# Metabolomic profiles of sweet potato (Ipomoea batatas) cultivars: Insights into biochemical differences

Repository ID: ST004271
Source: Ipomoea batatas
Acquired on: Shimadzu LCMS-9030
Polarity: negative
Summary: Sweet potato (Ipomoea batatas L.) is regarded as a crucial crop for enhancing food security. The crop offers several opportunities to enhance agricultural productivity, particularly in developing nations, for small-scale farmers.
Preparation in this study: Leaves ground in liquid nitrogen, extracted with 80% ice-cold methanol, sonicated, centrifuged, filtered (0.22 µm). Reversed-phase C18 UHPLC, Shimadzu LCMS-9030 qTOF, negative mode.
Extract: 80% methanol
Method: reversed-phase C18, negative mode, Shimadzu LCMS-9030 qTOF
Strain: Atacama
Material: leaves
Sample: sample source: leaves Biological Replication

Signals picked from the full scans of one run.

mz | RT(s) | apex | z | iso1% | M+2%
481.1229 | 420 | 1.4e3 | - | - | -
448.0467 | 420 | 1.3e3 | - | - | -
561.1585 | 420 | 9.9e2 | - | - | -
446.1735 | 421 | 2.6e3 | - | - | -
528.1599 | 421 | 1.6e3 | - | - | -
446.1272 | 421 | 1.3e3 | - | - | -
543.2141 | 421 | 4.0e3 | 1 | 29 | -
863.3886 | 421 | 3.1e3 | - | - | -
278.1569 | 421 | 2.9e3 | - | - | -
586.1652 | 421 | 2.9e3 | - | - | -
938.4892 | 421 | 1.9e3 | - | - | -
447.6685 | 421 | 1.5e3 | - | - | -
548.1673 | 421 | 1.5e3 | - | - | -
941.5178 | 421 | 1.3e3 | - | - | -
577.2051 | 421 | 1.2e3 | - | - | -
544.1690 | 421 | 1.2e3 | - | - | -
555.1461 | 421 | 3.1e3 | - | - | -
445.0513 | 421 | 1.1e3 | - | - | -
937.4870 | 422 | 3.8e3 | - | - | -
482.4906 | 422 | 1.7e3 | - | - | -
485.2754 | 422 | 1.6e3 | - | - | -
295.2282 | 422 | 1.3e3 | - | - | -
475.2521 | 422 | 1.0e3 | - | - | -
725.3987 | 422 | 2.8e3 | 1 | 53 | -
446.5720 | 422 | 2.2e3 | - | - | -
446.2048 | 422 | 1.1e3 | - | - | -
445.1715 | 422 | 1.9e3 | - | - | -
327.1835 | 422 | 1.8e3 | - | - | -
555.1078 | 422 | 1.2e3 | - | - | -
997.3869 | 422 | 9.8e2 | - | - | -
662.2809 | 422 | 2.9e3 | - | - | -
479.3598 | 422 | 9.9e2 | - | - | -
479.2399 | 423 | 1.8e3 | - | - | -
479.3144 | 423 | 1.3e3 | - | - | -
482.5395 | 423 | 1.2e3 | - | - | -
482.3868 | 423 | 2.1e3 | - | - | -
445.8744 | 423 | 1.4e3 | - | - | -
479.1892 | 423 | 1.0e3 | - | - | -
482.9216 | 423 | 3.0e3 | - | - | -
601.1603 | 423 | 1.8e3 | - | - | -
481.0492 | 423 | 1.8e3 | - | - | -
445.5512 | 423 | 1.1e3 | - | - | -
482.6459 | 424 | 2.9e3 | - | - | -
482.3357 | 424 | 2.5e3 | 3 | 120 | -
565.1864 | 424 | 2.4e3 | - | - | -
482.5941 | 424 | 2.4e3 | 2 | 81 | -
445.8697 | 424 | 1.6e3 | - | - | -
479.0164 | 424 | 1.4e3 | - | - | -
478.8676 | 424 | 1.1e3 | - | - | -
481.9493 | 424 | 3.8e3 | - | - | -
482.4621 | 424 | 2.0e3 | - | - | -
484.1806 | 424 | 1.7e3 | - | - | -
531.3192 | 424 | 1.1e3 | - | - | -
485.6478 | 424 | 1.0e3 | - | - | -
479.8554 | 424 | 1.0e3 | - | - | -
580.1790 | 424 | 3.4e3 | - | - | -
576.1818 | 424 | 3.2e3 | - | - | -
482.8563 | 424 | 3.0e3 | - | - | -
482.4392 | 424 | 2.4e3 | 3 | 128 | -
453.2824 | 424 | 1.7e3 | - | - | -
445.5967 | 424 | 1.4e3 | - | - | -
484.5993 | 424 | 1.1e3 | - | - | -
482.7498 | 424 | 3.3e3 | - | - | -
482.7030 | 424 | 3.3e3 | - | - | -
482.8018 | 424 | 3.3e3 | - | - | -
555.1459 | 424 | 2.9e3 | - | - | -
617.2338 | 424 | 1.7e3 | 1 | 29 | -
479.1205 | 424 | 1.5e3 | - | - | -
483.0619 | 424 | 1.5e3 | - | - | -
483.5728 | 424 | 1.3e3 | - | - | -
482.0241 | 425 | 3.9e3 | - | - | -
481.9734 | 425 | 2.7e3 | - | - | -
482.6201 | 425 | 2.0e3 | 3 | 96 | -
479.3492 | 425 | 1.4e3 | - | - | -
559.1778 | 425 | 1.3e3 | - | - | -
934.5455 | 425 | 1.2e3 | - | - | -
522.2845 | 425 | 1.0e3 | - | - | -
481.9983 | 425 | 4.3e3 | - | - | -
482.7235 | 425 | 4.3e3 | - | - | -
460.2562 | 425 | 3.9e3 | 1 | 25 | -
482.1254 | 425 | 3.8e3 | - | - | -
482.2041 | 425 | 3.2e3 | - | - | -
636.2627 | 425 | 2.8e3 | 1 | 44 | -
479.1774 | 425 | 1.0e3 | - | - | -
479.4662 | 425 | 1.0e3 | - | - | -
483.1282 | 425 | 2.6e3 | - | - | -
632.3198 | 425 | 2.2e3 | - | - | -
479.2465 | 425 | 2.0e3 | - | - | -
482.9818 | 425 | 1.8e3 | - | - | -
622.1857 | 425 | 1.6e3 | - | - | -
484.8064 | 425 | 1.3e3 | - | - | -
965.6700 | 425 | 1.3e3 | - | - | -
479.3068 | 425 | 1.1e3 | - | - | -
478.9329 | 425 | 1.0e3 | - | - | -
482.8869 | 426 | 3.3e3 | - | - | -
701.3560 | 426 | 1.2e3 | - | - | -
481.6113 | 426 | 4.1e3 | - | - | -
483.7838 | 426 | 2.2e3 | - | - | -
481.1042 | 426 | 2.0e3 | - | - | -
482.8275 | 426 | 3.4e3 | - | - | -
483.8833 | 426 | 1.8e3 | 2 | 53 | -
484.6125 | 426 | 1.6e3 | - | - | -
844.5249 | 426 | 1.2e3 | 1 | 52 | -
485.2023 | 426 | 1.2e3 | - | - | -
929.5129 | 426 | 2.8e3 | 1 | 43 | -
616.3010 | 426 | 2.3e3 | - | - | -
566.1890 | 426 | 1.7e3 | - | - | -
479.0557 | 426 | 1.2e3 | - | - | -
482.1802 | 427 | 3.4e3 | - | - | -
483.9061 | 427 | 1.7e3 | - | - | -
484.1174 | 427 | 1.6e3 | - | - | -
479.6686 | 427 | 1.0e3 | - | - | -
485.8063 | 427 | 9.7e2 | 3 | 114 | -
483.8360 | 427 | 2.0e3 | 3 | 66 | -
481.4784 | 427 | 1.8e3 | - | - | -
484.9035 | 427 | 1.3e3 | - | - | -
642.1006 | 427 | 1.2e3 | - | - | -
478.9624 | 427 | 1.1e3 | - | - | -
889.4858 | 427 | 3.0e3 | 1 | 50 | -
484.7210 | 427 | 1.8e3 | - | - | -
484.2174 | 427 | 1.8e3 | - | - | -
485.8331 | 427 | 1.2e3 | - | - | -
482.5390 | 427 | 1.0e3 | - | - | -
481.0883 | 427 | 1.8e3 | - | - | -
255.2331 | 427 | 1.8e3 | - | - | -
484.8465 | 427 | 1.6e3 | - | - | -
483.0096 | 427 | 1.1e3 | - | - | -
521.1627 | 427 | 1.0e3 | - | - | -
483.7305 | 427 | 3.1e3 | - | - | -
484.7722 | 427 | 2.5e3 | 1 | 40 | 31
483.8115 | 427 | 2.1e3 | - | - | -
566.1960 | 427 | 1.9e3 | - | - | -
991.5489 | 427 | 1.7e3 | - | - | -
939.4980 | 427 | 1.3e3 | - | - | -
480.6106 | 427 | 1.1e3 | - | - | -
952.5011 | 427 | 1.0e3 | - | - | -
483.7581 | 428 | 3.3e3 | - | - | -
483.6528 | 428 | 2.7e3 | - | - | -
483.8612 | 428 | 2.1e3 | - | - | -
484.9723 | 428 | 1.6e3 | - | - | -
578.1941 | 428 | 1.6e3 | - | - | -
483.6031 | 428 | 1.6e3 | 3 | 115 | -
485.2298 | 428 | 1.2e3 | - | - | -
484.0679 | 428 | 1.1e3 | - | - | -
484.6932 | 428 | 2.2e3 | 1 | 45 | -
484.7457 | 428 | 2.1e3 | 3 | 45 | -
484.6640 | 428 | 2.1e3 | 1 | 45 | -
480.2452 | 428 | 2.0e3 | - | - | -
484.8214 | 428 | 1.8e3 | 3 | 68 | -
484.9366 | 428 | 1.5e3 | - | - | -
485.8638 | 428 | 1.4e3 | - | - | -
485.1158 | 428 | 1.3e3 | 2 | 74 | -
919.5246 | 428 | 1.2e3 | - | - | -
582.8838 | 428 | 1.0e3 | - | - | -
483.6789 | 428 | 2.3e3 | - | - | -
485.1787 | 428 | 1.5e3 | - | - | -
608.1246 | 428 | 1.4e3 | - | - | -
603.1705 | 428 | 1.4e3 | - | - | -
483.0327 | 428 | 1.4e3 | 3 | 111 | -
537.3294 | 428 | 2.1e3 | - | - | -
484.6362 | 428 | 1.7e3 | - | - | -
604.1702 | 428 | 1.4e3 | - | - | -
646.1100 | 428 | 1.2e3 | - | - | -
581.9723 | 428 | 1.2e3 | - | - | -
479.5125 | 428 | 1.0e3 | - | - | -
483.6256 | 429 | 2.3e3 | - | - | -
484.7974 | 429 | 2.0e3 | - | - | -
485.7237 | 429 | 1.2e3 | - | - | -
481.0157 | 429 | 1.0e3 | - | - | -
602.1663 | 429 | 4.2e3 | - | - | -
484.1449 | 429 | 1.9e3 | - | - | -
608.1309 | 429 | 1.5e3 | - | - | -
624.2000 | 429 | 1.4e3 | - | - | -
585.3046 | 429 | 1.3e3 | - | - | -
486.7374 | 429 | 1.2e3 | - | - | -
623.1908 | 429 | 1.1e3 | - | - | -
485.0201 | 429 | 1.0e3 | - | - | -
582.1333 | 429 | 1.8e3 | - | - | -
582.8593 | 429 | 1.4e3 | - | - | -
621.1764 | 429 | 1.0e3 | - | - | -
553.2675 | 429 | 9.8e2 | - | - | -
644.1042 | 429 | 2.0e3 | - | - | -
582.3981 | 429 | 1.8e3 | - | - | -
481.5859 | 429 | 1.6e3 | - | - | -
606.1240 | 429 | 1.3e3 | - | - | -
582.9405 | 429 | 1.1e3 | - | - | -
480.9490 | 429 | 1.1e3 | - | - | -
255.1578 | 430 | 1.6e3 | - | - | -
484.0411 | 430 | 1.5e3 | - | - | -
646.1041 | 430 | 1.4e3 | - | - | -
582.2466 | 430 | 1.3e3 | - | - | -
539.2168 | 430 | 1.1e3 | - | - | -
482.1703 | 430 | 9.7e2 | - | - | -
563.3451 | 430 | 2.8e3 | - | - | -
483.9625 | 430 | 1.9e3 | - | - | -
481.6405 | 430 | 1.5e3 | - | - | -
484.5844 | 430 | 1.5e3 | - | - | -
481.5126 | 430 | 1.3e3 | - | - | -
480.9676 | 430 | 1.2e3 | - | - | -
599.3122 | 430 | 3.4e3 | 1 | 37 | -
